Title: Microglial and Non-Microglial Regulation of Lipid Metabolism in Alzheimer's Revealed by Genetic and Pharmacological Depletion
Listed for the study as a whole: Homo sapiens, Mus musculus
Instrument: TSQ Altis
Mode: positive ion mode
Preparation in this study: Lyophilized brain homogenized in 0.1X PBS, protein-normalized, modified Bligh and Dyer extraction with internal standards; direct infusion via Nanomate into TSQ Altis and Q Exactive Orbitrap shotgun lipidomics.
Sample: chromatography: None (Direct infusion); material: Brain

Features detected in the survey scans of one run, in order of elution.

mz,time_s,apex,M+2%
989.9,332,2.5e5,-
969.2,332,2.4e5,-
664.9,333,3.2e5,-
667.2,333,3.1e5,-
904.0,333,2.5e5,-
933.1,333,2.2e5,-
642.7,334,3.3e5,-
624.1,334,3.2e5,-
616.7,334,3.2e5,-
825.2,334,3.1e5,-
676.0,334,3.0e5,-
957.9,334,2.6e5,-
920.0,334,2.5e5,-
619.6,334,2.4e5,-
919.1,334,2.0e5,-
830.9,335,3.2e5,-
894.3,335,3.0e5,-
885.6,335,2.9e5,-
869.1,335,2.9e5,-
872.6,335,3.2e5,-
629.9,335,3.1e5,-
603.0,335,3.0e5,-
649.5,335,3.0e5,-
981.1,335,2.5e5,-
939.1,335,2.3e5,-
879.0,335,2.3e5,-
918.2,335,2.1e5,-
886.4,336,3.4e5,-
630.8,336,3.0e5,-
835.7,336,2.9e5,-
879.5,336,2.6e5,-
992.6,336,2.2e5,-
615.6,337,2.8e5,-
923.0,337,2.5e5,-
996.5,338,3.2e5,-
654.6,338,3.2e5,-
874.2,338,2.9e5,-
962.0,338,2.7e5,-
845.1,338,2.6e5,-
935.9,338,2.5e5,-
893.9,338,2.4e5,-
824.8,339,3.4e5,-
896.1,339,2.8e5,-
975.6,339,2.6e5,-
989.3,339,2.3e5,-
973.1,339,3.3e5,-
882.5,339,3.3e5,-
892.3,339,3.2e5,-
889.6,339,3.1e5,-
852.2,339,2.7e5,-
995.0,339,2.6e5,-
862.2,339,2.5e5,-
969.8,339,2.5e5,-
965.9,339,2.2e5,-
711.7,339,1.8e5,-
902.3,340,3.4e5,-
614.9,340,3.2e5,-
880.8,340,3.2e5,-
907.9,340,2.3e5,-
676.5,341,3.5e5,-
858.1,341,3.2e5,-
622.6,341,2.9e5,-
831.9,341,2.8e5,-
876.3,341,2.8e5,-
859.7,341,2.7e5,-
911.1,341,2.7e5,-
853.2,342,2.6e5,-
971.3,342,1.4e5,-
963.6,343,3.2e5,-
900.6,343,3.2e5,-
913.2,343,3.0e5,-
894.8,343,3.0e5,-
713.7,343,3.0e5,-
729.3,343,2.9e5,-
882.9,343,2.6e5,-
834.0,343,3.5e5,-
643.4,343,3.2e5,-
873.5,343,3.0e5,-
883.5,343,2.8e5,-
822.2,343,2.7e5,-
997.0,343,1.8e5,-
608.9,344,3.3e5,-
939.6,344,3.1e5,-
616.2,344,2.8e5,-
956.4,344,2.6e5,-
937.8,344,2.4e5,-
924.1,344,2.3e5,-
645.4,345,3.2e5,-
626.9,345,3.1e5,-
648.0,345,3.0e5,-
829.7,345,3.0e5,-
918.6,345,2.9e5,-
709.7,345,2.8e5,-
875.9,345,2.6e5,-
942.3,345,2.6e5,-
990.8,345,2.6e5,-
607.7,345,2.4e5,-
847.8,346,3.4e5,-
728.0,346,3.3e5,-
647.4,346,3.2e5,-
